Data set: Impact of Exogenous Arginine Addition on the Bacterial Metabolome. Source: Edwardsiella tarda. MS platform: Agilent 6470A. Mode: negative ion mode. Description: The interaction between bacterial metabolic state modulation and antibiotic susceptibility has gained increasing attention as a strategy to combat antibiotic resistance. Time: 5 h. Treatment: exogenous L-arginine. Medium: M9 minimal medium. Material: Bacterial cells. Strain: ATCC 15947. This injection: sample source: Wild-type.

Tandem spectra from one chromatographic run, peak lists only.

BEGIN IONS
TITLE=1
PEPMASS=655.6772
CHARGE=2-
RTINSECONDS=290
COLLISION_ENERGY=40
99.008 610
113.023 223
134.046 228
140.011 669
182.022 313
242.043 295
303.443 244
465.626 288
474.633 232
495.639 999
605.668 839
655.679 917
668.179 294
992.280 283
END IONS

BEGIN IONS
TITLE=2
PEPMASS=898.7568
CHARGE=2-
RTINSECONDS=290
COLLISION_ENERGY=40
140.010 407
182.022 168
217.839 390
217.865 138
221.066 106
242.043 244
383.120 155
506.126 115
668.179 108
738.715 404
739.224 141
848.748 855
849.251 401
898.756 999
END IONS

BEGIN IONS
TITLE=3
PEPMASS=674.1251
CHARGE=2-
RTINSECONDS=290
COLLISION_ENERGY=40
96.968 232
99.007 184
111.019 538
134.046 962
161.045 126
179.054 127
211.000 336
218.772 897
484.144 119
565.171 292
616.109 131
616.592 523
617.095 184
674.129 999
END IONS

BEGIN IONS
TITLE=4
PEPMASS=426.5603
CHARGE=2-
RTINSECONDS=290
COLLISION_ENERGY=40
75.429 128
78.958 214
89.579 111
111.019 999
130.216 132
134.046 137
186.312 136
191.296 109
199.640 117
228.070 116
272.597 123
303.461 190
693.872 155
END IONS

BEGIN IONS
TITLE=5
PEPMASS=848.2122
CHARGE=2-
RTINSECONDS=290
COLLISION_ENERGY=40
140.011 686
182.021 138
221.607 171
242.044 122
383.121 74
707.199 136
738.213 121
788.223 214
789.208 99
798.209 478
798.710 137
839.218 191
848.216 999
1154.336 85
END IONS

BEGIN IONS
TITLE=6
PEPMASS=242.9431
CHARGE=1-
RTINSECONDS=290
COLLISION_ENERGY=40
118.965 217
146.960 805
174.955 999
220.882 178
END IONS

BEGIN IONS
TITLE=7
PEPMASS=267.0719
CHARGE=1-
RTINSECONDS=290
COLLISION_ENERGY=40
58.922 142
119.011 187
218.203 999
218.230 664
221.842 421
END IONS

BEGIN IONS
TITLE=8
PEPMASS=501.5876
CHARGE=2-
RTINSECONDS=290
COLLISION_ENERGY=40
78.958 565
96.968 326
110.035 380
111.019 784
134.046 999
174.042 108
211.001 337
217.047 265
217.083 557
223.905 238
261.074 433
501.587 654
610.065 110
742.109 121
END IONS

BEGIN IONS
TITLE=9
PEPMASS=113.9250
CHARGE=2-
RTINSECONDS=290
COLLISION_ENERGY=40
61.781 54
68.995 169
69.913 55
69.998 120
71.013 112
71.049 76
86.024 66
89.749 45
91.431 50
97.930 520
113.925 999
159.822 47
217.636 485
217.663 200
END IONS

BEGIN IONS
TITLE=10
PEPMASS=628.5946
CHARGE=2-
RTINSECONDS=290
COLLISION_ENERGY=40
96.968 232
111.019 371
134.046 999
154.061 192
158.924 167
183.071 138
186.034 518
211.001 421
303.443 245
535.075 239
628.592 829
695.928 168
END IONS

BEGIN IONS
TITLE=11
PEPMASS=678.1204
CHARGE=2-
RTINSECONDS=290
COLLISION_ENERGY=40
96.968 96
111.018 157
134.046 999
174.041 106
211.000 86
217.047 172
217.083 329
217.662 773
261.075 370
346.054 78
678.120 239
748.114 73
1033.295 61
1095.173 68
END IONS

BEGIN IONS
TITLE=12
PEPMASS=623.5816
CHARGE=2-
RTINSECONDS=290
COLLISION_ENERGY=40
94.498 129
96.968 349
110.035 171
111.019 999
186.494 136
211.000 390
217.687 922
217.714 819
232.394 140
303.458 201
531.505 145
546.034 187
623.582 918
1131.584 157
END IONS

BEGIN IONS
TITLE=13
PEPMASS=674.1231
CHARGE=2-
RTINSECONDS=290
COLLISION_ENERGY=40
96.968 164
99.007 410
111.019 477
113.023 217
134.046 999
161.045 156
211.000 322
222.996 178
223.019 222
383.119 185
484.144 312
565.170 657
616.596 363
674.124 667
END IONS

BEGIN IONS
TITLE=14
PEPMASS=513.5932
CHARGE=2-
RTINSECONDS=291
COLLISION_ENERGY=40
78.958 300
96.968 123
111.019 397
134.046 999
174.042 61
211.001 211
217.048 136
217.084 324
261.074 314
346.055 62
419.051 64
513.592 224
766.112 89
END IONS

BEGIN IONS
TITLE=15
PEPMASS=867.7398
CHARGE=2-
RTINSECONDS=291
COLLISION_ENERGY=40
140.011 355
182.021 155
221.066 88
242.043 118
383.119 99
657.693 165
668.182 158
767.723 565
768.224 191
808.728 92
817.731 999
818.231 364
867.739 849
992.288 109
END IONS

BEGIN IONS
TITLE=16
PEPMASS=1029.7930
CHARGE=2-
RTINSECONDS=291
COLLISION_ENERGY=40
182.021 152
221.066 147
242.043 112
383.119 163
819.748 127
929.776 472
930.275 242
970.779 124
979.784 994
980.283 585
980.781 134
1020.786 174
1021.288 107
1029.791 999
END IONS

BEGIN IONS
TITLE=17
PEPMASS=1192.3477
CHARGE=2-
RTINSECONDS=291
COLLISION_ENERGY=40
182.021 150
221.066 184
383.119 214
545.172 133
1091.830 412
1092.328 302
1132.830 176
1141.840 996
1142.332 741
1142.822 286
1182.842 288
1183.337 221
1183.834 115
1192.340 999
END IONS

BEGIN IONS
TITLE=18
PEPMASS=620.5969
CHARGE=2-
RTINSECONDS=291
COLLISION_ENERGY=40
96.968 243
111.019 421
128.034 58
134.046 999
158.924 90
170.038 351
174.979 55
192.989 86
211.001 247
303.442 67
305.017 96
469.050 61
535.073 70
620.597 994
END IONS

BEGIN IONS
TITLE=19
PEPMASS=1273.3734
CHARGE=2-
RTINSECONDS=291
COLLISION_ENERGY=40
182.021 183
221.066 187
383.119 226
545.172 145
1172.856 337
1173.350 235
1173.856 126
1213.866 152
1222.866 999
1223.358 687
1223.852 256
1263.868 334
1264.363 295
1273.373 995
END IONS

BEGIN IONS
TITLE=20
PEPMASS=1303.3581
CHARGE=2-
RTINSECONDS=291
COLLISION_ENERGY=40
182.021 204
221.066 77
242.043 268
383.119 83
1244.342 119
1253.350 166
1253.845 129
1285.346 270
1285.846 240
1286.342 95
1294.351 851
1294.853 685
1295.355 295
1303.354 999
END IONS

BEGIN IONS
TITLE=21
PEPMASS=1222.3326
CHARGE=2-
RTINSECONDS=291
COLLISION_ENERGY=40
182.022 140
221.065 59
242.043 201
383.118 63
962.272 56
1163.325 90
1172.325 190
1172.815 109
1204.322 176
1204.803 92
1213.328 629
1213.819 441
1214.307 136
1222.332 999
END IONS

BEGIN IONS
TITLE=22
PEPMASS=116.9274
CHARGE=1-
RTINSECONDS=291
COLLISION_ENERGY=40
73.028 11
99.925 171
100.925 15
116.928 999
END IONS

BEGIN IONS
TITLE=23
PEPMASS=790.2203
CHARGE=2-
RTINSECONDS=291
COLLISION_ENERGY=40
113.023 133
117.018 77
139.000 91
153.016 76
181.011 117
225.038 73
243.048 189
405.102 87
626.169 428
626.671 125
657.187 363
657.691 147
707.196 999
707.696 348
END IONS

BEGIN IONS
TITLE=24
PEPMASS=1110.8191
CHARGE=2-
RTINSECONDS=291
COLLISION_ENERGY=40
182.021 142
221.066 136
242.043 88
383.119 175
545.172 107
1010.802 411
1011.305 236
1051.807 125
1060.810 876
1061.312 558
1061.809 146
1101.813 218
1102.311 158
1110.819 999
END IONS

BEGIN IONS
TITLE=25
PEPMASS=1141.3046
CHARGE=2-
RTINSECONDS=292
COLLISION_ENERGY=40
182.021 143
242.043 208
268.059 58
383.119 53
1082.287 77
1082.784 60
1091.295 225
1091.793 161
1123.292 125
1123.796 101
1132.299 514
1132.790 336
1133.272 76
1141.306 999
END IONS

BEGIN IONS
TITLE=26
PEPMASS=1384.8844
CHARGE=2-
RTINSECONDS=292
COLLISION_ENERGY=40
221.065 92
242.043 202
1315.363 75
1316.362 84
1334.384 110
1334.877 132
1366.365 197
1366.889 171
1367.336 116
1375.379 719
1375.879 631
1376.377 287
1376.872 79
1384.883 999
END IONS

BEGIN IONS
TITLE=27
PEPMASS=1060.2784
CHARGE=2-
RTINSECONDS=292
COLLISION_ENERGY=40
182.021 121
242.043 139
268.058 74
383.119 62
800.225 76
992.270 57
1001.263 82
1001.759 68
1010.274 228
1010.774 173
1042.264 109
1051.270 336
1051.773 228
1060.277 999
END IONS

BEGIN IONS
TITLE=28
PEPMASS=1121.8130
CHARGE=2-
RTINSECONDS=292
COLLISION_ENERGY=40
182.022 248
383.119 228
961.774 419
962.268 262
1011.780 427
1012.271 220
1061.781 256
1062.793 318
1071.800 769
1072.297 587
1103.770 216
1112.779 319
1113.021 263
1121.802 999
END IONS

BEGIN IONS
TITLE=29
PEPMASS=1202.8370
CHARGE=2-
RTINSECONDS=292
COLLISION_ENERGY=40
182.021 229
383.120 179
1042.799 260
1092.804 270
1093.304 226
1142.819 226
1143.818 223
1152.823 727
1153.320 520
1184.808 241
1185.288 202
1193.831 382
1194.309 288
1202.836 999
END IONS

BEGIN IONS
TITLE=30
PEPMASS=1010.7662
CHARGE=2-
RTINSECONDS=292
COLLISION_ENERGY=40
140.011 688
218.129 274
869.248 318
869.749 261
900.269 363
900.766 271
950.276 756
950.776 558
951.268 245
960.262 335
960.763 261
1001.260 323
1001.769 229
1010.769 999
END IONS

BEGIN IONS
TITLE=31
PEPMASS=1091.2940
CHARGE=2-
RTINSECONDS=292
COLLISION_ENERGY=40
221.067 175
383.119 186
950.276 367
950.773 247
981.296 413
981.799 298
1031.303 929
1031.805 637
1032.302 377
1041.291 221
1041.789 131
1082.283 255
1082.798 152
1091.297 999
END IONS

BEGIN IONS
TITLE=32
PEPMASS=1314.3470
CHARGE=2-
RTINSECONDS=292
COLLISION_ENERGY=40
182.022 315
242.043 151
268.058 114
303.454 106
383.123 101
1214.343 167
1255.341 214
1255.825 71
1264.351 470
1264.846 222
1305.348 352
1305.841 217
1306.355 84
1314.346 999
END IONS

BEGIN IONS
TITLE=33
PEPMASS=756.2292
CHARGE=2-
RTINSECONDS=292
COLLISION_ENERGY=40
113.023 215
161.044 157
221.066 228
383.119 297
535.159 147
544.163 187
545.171 216
565.169 523
596.188 248
646.196 999
646.697 339
696.206 144
707.226 142
756.226 639
END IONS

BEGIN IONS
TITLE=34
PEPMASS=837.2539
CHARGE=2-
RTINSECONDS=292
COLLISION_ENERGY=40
161.044 172
221.066 272
383.119 393
545.172 249
616.186 143
625.191 139
646.197 574
646.699 165
677.215 330
707.226 178
727.223 999
727.725 356
837.253 650
869.279 134
END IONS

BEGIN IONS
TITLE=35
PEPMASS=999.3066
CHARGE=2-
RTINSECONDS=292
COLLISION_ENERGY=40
161.044 197
221.066 384
383.119 517
545.172 278
707.226 206
808.250 591
808.751 263
839.268 243
859.266 145
889.277 999
889.778 551
939.286 143
990.301 139
999.306 806
END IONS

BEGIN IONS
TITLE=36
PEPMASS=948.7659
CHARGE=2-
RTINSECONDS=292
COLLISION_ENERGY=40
140.011 381
182.021 153
221.066 114
242.043 117
383.119 130
668.181 104
738.720 164
848.749 558
849.249 256
889.753 113
898.757 999
899.258 519
939.760 111
948.766 849
END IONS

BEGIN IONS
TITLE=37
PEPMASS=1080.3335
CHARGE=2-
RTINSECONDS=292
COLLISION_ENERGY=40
161.044 193
221.066 393
383.119 530
545.172 319
707.226 202
889.276 452
889.777 220
920.296 188
970.303 828
970.801 506
971.299 154
1020.311 164
1071.328 161
1080.332 999
END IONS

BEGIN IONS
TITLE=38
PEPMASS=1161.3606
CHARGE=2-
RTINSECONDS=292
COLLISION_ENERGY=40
161.045 128
221.066 280
383.119 396
545.172 209
707.225 129
970.303 318
970.800 152
1051.329 596
1051.829 341
1101.338 128
1110.813 129
1152.353 161
1152.847 124
1161.359 999
END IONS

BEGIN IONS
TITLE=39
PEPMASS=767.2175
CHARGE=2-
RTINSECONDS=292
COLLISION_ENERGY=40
113.023 166
117.018 111
139.000 117
181.011 163
225.038 90
243.049 179
405.100 92
576.162 117
626.169 493
626.671 168
657.187 534
657.690 198
707.196 999
707.697 377
END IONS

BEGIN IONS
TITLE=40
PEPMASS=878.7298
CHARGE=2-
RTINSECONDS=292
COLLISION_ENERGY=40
140.011 631
182.021 253
242.043 195
268.060 195
718.692 977
719.194 351
768.702 595
769.192 189
818.710 331
819.713 321
828.722 999
829.225 424
869.722 215
878.730 850
END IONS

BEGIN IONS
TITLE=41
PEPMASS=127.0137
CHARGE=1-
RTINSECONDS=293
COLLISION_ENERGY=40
83.049 93
85.028 53
86.024 47
99.007 53
127.014 999
END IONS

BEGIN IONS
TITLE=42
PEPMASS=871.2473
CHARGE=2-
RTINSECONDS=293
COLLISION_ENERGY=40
181.011 113
221.066 80
225.037 114
243.048 122
383.119 113
387.091 87
405.102 75
657.192 82
707.196 451
707.700 121
738.214 312
738.714 135
788.223 999
788.723 401
END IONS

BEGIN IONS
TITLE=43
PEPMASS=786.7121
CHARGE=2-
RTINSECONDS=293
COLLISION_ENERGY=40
140.011 505
182.021 212
217.755 132
242.043 190
383.120 156
576.666 387
668.181 186
686.696 623
687.197 205
727.700 146
736.704 999
737.205 386
786.712 603
830.235 137
END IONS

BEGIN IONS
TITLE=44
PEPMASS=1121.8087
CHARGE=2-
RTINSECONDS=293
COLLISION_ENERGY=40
182.021 261
268.059 241
961.775 411
962.265 316
1011.782 392
1012.283 259
1061.787 297
1062.789 333
1071.798 908
1072.301 535
1112.792 276
1113.049 411
1113.531 288
1121.801 999
END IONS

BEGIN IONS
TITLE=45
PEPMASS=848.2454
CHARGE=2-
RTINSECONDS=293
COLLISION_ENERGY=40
140.011 333
181.011 101
225.037 113
243.049 130
383.119 140
657.189 110
707.197 478
707.701 190
738.214 689
738.719 193
788.223 999
788.722 408
789.217 103
798.207 230
END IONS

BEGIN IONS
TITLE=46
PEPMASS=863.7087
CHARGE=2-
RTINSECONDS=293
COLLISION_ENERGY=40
221.554 585
383.121 203
622.646 464
703.672 742
704.174 238
732.679 314
753.679 942
754.189 545
803.693 363
804.699 548
813.698 801
814.198 287
863.712 999
922.189 259
END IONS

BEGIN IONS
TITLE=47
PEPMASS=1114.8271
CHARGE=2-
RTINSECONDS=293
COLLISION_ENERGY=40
181.011 101
221.065 114
225.037 116
243.048 124
383.119 113
387.091 93
405.099 92
950.276 354
950.772 234
981.297 262
981.797 158
1031.300 999
1031.800 734
1032.304 230
END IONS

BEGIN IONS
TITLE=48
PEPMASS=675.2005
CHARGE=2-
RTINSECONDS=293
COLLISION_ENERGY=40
99.007 854
101.023 240
113.023 274
161.045 167
221.066 300
383.119 460
463.138 259
484.143 482
515.161 362
545.172 274
565.169 999
565.671 279
675.199 300
707.225 185
END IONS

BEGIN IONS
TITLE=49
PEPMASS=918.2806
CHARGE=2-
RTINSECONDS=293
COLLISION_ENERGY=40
161.044 155
221.066 303
383.119 433
545.172 263
697.212 147
707.225 194
727.223 581
727.724 215
758.242 280
808.250 999
808.749 395
858.259 134
909.275 140
918.280 700
END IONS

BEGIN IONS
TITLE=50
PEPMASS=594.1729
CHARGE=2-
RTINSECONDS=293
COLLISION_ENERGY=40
89.023 131
99.008 999
101.023 216
113.023 176
119.034 98
134.046 148
161.045 114
221.066 235
382.111 213
383.119 361
484.143 495
484.645 180
545.172 223
807.248 102
END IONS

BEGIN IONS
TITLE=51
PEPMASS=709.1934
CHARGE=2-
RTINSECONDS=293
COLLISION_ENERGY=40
99.007 285
101.023 84
113.023 160
153.015 96
181.011 137
225.038 103
243.048 138
545.142 447
545.640 128
576.159 335
576.656 128
626.168 999
626.671 292
658.692 105
END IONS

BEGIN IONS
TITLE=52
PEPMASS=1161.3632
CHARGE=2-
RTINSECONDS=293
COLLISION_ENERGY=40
221.066 267
383.119 352
545.172 185
707.227 147
970.303 234
1051.329 461
1051.827 257
1060.812 188
1061.309 135
1110.819 400
1111.315 316
1111.815 136
1152.337 204
1161.350 999
END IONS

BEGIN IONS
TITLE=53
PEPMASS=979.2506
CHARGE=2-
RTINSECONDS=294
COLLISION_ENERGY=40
140.011 595
182.021 155
242.043 166
719.196 70
920.243 100
920.749 71
929.243 316
929.743 188
961.242 137
961.731 74
970.245 389
970.747 251
979.251 999
1316.403 74
END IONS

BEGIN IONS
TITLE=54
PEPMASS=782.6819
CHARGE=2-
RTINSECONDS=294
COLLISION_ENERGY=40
171.945 185
622.642 525
623.146 291
651.648 286
672.653 999
673.155 428
722.663 352
723.164 257
723.664 321
732.673 786
733.178 240
773.676 282
782.680 704
922.194 301
END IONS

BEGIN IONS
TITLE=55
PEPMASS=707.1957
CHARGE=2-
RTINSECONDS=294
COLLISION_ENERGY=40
99.008 297
113.023 271
128.034 351
181.011 196
243.048 191
383.120 145
576.158 220
607.180 308
619.237 166
626.169 242
647.232 209
657.188 999
657.688 353
707.196 714
END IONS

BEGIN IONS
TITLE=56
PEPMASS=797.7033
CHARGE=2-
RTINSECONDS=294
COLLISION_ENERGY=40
113.023 371
140.011 538
182.021 196
242.043 228
637.665 999
638.167 341
665.171 328
687.668 354
688.178 201
715.183 351
738.688 185
747.694 409
748.193 250
797.702 294
END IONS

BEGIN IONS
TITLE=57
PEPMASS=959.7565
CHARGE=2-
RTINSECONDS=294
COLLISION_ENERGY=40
140.010 560
182.021 321
242.044 218
268.059 232
799.720 877
800.216 389
849.729 497
850.220 284
899.739 269
900.742 324
909.747 999
910.251 465
950.757 204
959.758 906
END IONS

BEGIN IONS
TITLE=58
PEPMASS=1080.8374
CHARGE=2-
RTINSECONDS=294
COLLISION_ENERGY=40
161.045 201
221.066 435
383.119 611
545.172 342
707.226 216
889.277 488
889.777 292
920.295 210
970.304 856
970.802 636
971.300 246
1030.295 296
1071.318 258
1080.828 999
END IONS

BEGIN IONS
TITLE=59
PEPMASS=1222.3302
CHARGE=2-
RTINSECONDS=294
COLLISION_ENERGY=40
182.021 148
242.043 174
383.118 77
1112.329 108
1112.830 75
1163.326 87
1172.326 183
1172.812 107
1204.320 186
1204.817 84
1213.328 602
1213.820 418
1214.305 104
1222.334 999
END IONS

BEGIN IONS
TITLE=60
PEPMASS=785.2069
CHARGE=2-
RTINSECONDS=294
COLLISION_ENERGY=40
113.023 333
181.011 321
217.649 999
225.038 274
243.048 441
387.091 321
405.102 260
626.168 380
626.677 218
657.188 215
707.196 958
707.696 387
734.704 352
785.208 386
END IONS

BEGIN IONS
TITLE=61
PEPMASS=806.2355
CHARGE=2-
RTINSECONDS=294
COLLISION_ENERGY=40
113.023 329
161.044 196
221.066 366
383.119 426
544.162 212
545.171 284
565.169 350
646.198 736
646.697 311
696.204 330
747.222 255
756.226 999
756.726 432
806.236 493
END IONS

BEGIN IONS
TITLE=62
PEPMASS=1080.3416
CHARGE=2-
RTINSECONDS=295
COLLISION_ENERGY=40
161.044 306
221.066 615
383.119 789
545.172 418
707.226 316
889.276 603
970.304 999
970.799 659
979.784 566
980.282 369
1029.791 897
1030.293 750
1030.792 340
1071.312 432
END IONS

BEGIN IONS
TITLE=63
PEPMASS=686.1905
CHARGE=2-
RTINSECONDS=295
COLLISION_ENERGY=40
99.008 484
101.023 150
113.023 202
117.018 153
139.000 141
181.011 196
243.049 201
387.092 135
495.137 193
545.142 644
576.161 594
576.666 172
626.168 999
626.666 329
END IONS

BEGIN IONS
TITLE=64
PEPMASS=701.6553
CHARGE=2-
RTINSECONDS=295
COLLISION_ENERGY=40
99.007 999
171.945 160
303.453 146
520.612 145
541.615 284
570.620 178
591.626 280
592.128 172
601.643 116
651.648 262
693.969 118
701.654 207
922.189 143
1084.237 152
END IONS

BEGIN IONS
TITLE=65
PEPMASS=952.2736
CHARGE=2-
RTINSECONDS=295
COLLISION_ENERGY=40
217.580 235
217.607 92
221.066 118
225.038 104
243.049 131
383.119 142
405.102 90
788.223 396
788.728 170
819.241 291
819.746 130
869.249 999
869.751 536
870.248 112
END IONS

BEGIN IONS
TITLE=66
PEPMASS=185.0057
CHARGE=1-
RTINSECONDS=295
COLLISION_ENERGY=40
57.013 87
101.003 86
116.927 999
116.995 44
117.927 85
121.010 125
138.889 41
140.899 108
141.091 78
156.894 130
164.997 59
185.006 118
END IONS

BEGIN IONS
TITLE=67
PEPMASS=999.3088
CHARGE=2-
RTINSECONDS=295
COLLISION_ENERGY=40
161.045 185
221.066 386
383.119 527
545.171 262
707.227 207
808.250 521
808.749 236
839.268 224
889.276 913
889.778 525
948.766 265
949.267 227
990.295 173
999.301 999
END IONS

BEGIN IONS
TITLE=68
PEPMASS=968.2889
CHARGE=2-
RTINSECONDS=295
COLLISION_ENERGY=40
161.044 208
221.066 404
383.119 521
545.171 305
707.225 218
727.223 391
727.724 176
808.250 699
808.751 368
858.258 183
909.274 235
918.280 999
918.781 559
968.289 739
END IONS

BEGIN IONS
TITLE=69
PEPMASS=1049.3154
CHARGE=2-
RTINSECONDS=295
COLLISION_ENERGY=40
161.044 178
221.066 340
383.119 440
545.172 261
707.224 191
808.250 355
808.753 160
889.277 574
889.778 297
990.299 209
999.306 999
999.806 678
1000.304 188
1049.311 876
END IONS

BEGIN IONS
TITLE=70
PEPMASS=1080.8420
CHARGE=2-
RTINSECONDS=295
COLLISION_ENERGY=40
221.066 528
383.119 704
545.172 395
889.276 470
889.778 288
970.303 816
970.803 616
971.299 322
980.286 603
980.783 283
1030.293 999
1030.795 565
1071.305 418
1071.810 300
END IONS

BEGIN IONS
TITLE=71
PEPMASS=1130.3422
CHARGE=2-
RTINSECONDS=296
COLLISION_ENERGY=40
161.045 189
221.066 412
383.119 541
545.172 312
707.226 236
869.281 173
889.278 267
970.305 483
970.799 284
1071.328 193
1080.331 999
1080.831 679
1081.332 178
1130.342 972
END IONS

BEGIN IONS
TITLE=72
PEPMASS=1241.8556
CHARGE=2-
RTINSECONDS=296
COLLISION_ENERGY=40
182.021 168
221.066 225
383.119 260
545.172 132
1141.840 429
1142.327 243
1182.844 230
1183.336 151
1191.848 940
1192.338 673
1192.826 170
1232.849 369
1233.345 261
1241.852 999
END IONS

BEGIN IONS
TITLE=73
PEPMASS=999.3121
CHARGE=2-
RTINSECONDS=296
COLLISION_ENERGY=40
140.011 352
161.044 294
221.066 465
383.119 608
545.172 350
707.226 271
808.250 593
808.751 255
889.276 999
889.776 529
898.755 396
899.258 302
948.767 580
949.265 486
END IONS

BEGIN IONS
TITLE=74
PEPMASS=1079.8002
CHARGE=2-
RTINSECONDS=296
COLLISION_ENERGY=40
182.022 181
221.066 277
383.119 337
545.172 173
929.776 191
970.303 317
979.782 552
980.281 254
1020.792 189
1029.791 999
1030.293 560
1070.794 253
1071.302 215
1079.800 884
END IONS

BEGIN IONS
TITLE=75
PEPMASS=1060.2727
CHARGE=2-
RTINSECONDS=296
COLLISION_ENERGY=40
221.066 142
242.043 149
383.120 131
869.248 246
900.268 132
950.276 525
950.773 313
1000.284 195
1001.268 130
1010.267 314
1010.770 172
1051.274 430
1051.775 256
1060.282 999
END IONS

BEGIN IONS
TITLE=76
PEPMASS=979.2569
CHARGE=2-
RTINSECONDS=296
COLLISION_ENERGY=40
140.011 511
242.043 133
383.119 124
788.224 204
819.241 138
869.249 629
869.750 281
919.255 172
920.245 131
929.245 334
929.745 180
970.250 320
970.750 207
979.256 999
END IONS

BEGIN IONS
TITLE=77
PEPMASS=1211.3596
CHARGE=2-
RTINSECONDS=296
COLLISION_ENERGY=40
181.011 145
221.066 133
225.038 112
243.048 97
383.119 155
387.090 109
545.171 106
991.276 171
1051.325 107
1091.291 263
1161.360 288
1161.847 163
1193.331 95
1211.349 999
END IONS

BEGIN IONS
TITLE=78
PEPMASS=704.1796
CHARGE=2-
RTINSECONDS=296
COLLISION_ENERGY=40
99.008 964
113.023 965
153.016 543
181.011 737
225.038 495
243.049 749
303.451 999
387.092 785
543.649 536
626.174 896
653.680 536
694.250 446
1253.344 456
1373.369 461
END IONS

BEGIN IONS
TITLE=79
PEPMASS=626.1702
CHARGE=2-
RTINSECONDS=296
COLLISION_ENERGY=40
99.008 999
101.023 319
113.023 402
117.018 205
217.599 376
221.066 260
383.120 313
495.135 222
515.662 347
545.145 227
565.671 269
576.161 719
576.662 245
626.169 374
END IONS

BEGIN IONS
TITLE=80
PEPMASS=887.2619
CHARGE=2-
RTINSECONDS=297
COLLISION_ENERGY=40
161.044 212
221.066 362
383.119 515
545.172 291
646.197 496
677.215 185
707.225 240
727.223 924
727.724 261
777.230 179
828.247 221
837.253 999
837.751 364
887.258 623
END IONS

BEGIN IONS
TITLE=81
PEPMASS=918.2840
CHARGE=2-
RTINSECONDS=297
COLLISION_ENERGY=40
140.011 252
221.066 404
383.119 494
545.172 310
707.224 211
727.223 568
758.242 302
808.250 999
808.747 468
817.731 336
818.232 236
867.738 482
868.240 363
918.273 885
END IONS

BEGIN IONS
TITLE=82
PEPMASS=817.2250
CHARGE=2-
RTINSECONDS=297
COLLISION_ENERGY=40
113.024 159
139.000 121
181.011 185
218.710 286
243.047 163
626.167 497
626.671 153
657.184 313
657.691 181
707.195 999
707.696 415
757.198 203
757.712 112
817.227 172
END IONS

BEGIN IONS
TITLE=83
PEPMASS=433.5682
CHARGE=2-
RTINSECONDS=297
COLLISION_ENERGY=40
78.958 313
96.968 186
107.263 70
111.019 999
156.746 71
211.000 114
217.859 509
217.887 313
289.566 71
303.443 113
433.569 92
438.665 80
562.120 144
865.647 84
END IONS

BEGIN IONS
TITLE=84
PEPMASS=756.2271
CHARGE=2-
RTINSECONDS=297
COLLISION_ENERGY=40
113.023 254
161.044 172
221.066 286
383.119 420
544.164 209
545.172 265
565.169 550
565.671 184
596.187 350
646.197 999
646.697 325
696.204 164
707.226 195
756.226 480
END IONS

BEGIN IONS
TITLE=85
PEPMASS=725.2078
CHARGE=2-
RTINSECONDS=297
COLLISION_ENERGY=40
101.023 264
113.023 292
161.045 208
221.066 380
383.120 578
463.139 284
484.142 424
545.172 412
565.169 999
565.671 345
666.194 215
675.200 497
707.228 256
725.206 266
END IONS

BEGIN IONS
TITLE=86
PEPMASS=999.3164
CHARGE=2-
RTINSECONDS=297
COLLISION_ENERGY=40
140.010 425
161.044 240
221.066 428
383.119 498
545.171 271
808.251 415
849.249 239
889.276 672
889.776 417
899.258 627
899.757 258
949.267 999
949.764 512
990.276 229
END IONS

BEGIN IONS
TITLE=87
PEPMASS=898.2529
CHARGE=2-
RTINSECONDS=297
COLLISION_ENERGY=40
139.000 127
181.011 197
221.478 117
243.048 157
383.120 118
405.101 130
707.197 571
707.700 172
738.216 312
738.723 119
788.221 999
788.723 405
838.230 223
898.255 244
END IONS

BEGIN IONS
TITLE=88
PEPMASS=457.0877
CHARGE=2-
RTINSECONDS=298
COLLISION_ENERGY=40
73.668 98
78.958 280
81.002 106
82.885 93
98.285 96
125.034 782
134.046 318
143.600 107
155.354 109
218.086 999
218.112 166
592.604 110
END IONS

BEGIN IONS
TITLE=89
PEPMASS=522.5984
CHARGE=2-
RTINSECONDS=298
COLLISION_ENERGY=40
102.055 128
128.034 999
136.039 119
146.045 264
239.067 63
247.072 46
257.078 57
275.088 53
394.124 49
505.157 117
END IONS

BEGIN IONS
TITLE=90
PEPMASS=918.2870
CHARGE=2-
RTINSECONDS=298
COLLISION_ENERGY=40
140.011 291
221.066 452
383.119 567
545.172 323
707.223 247
727.223 589
727.724 272
758.241 325
808.251 999
808.751 605
809.246 243
818.234 490
868.241 668
868.740 240
END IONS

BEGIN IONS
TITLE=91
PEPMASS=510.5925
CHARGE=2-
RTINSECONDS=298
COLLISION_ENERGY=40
74.023 313
76.642 249
76.833 224
78.958 999
100.003 734
112.719 281
118.050 628
144.029 345
233.340 236
303.453 735
355.208 250
695.851 640
747.679 299
END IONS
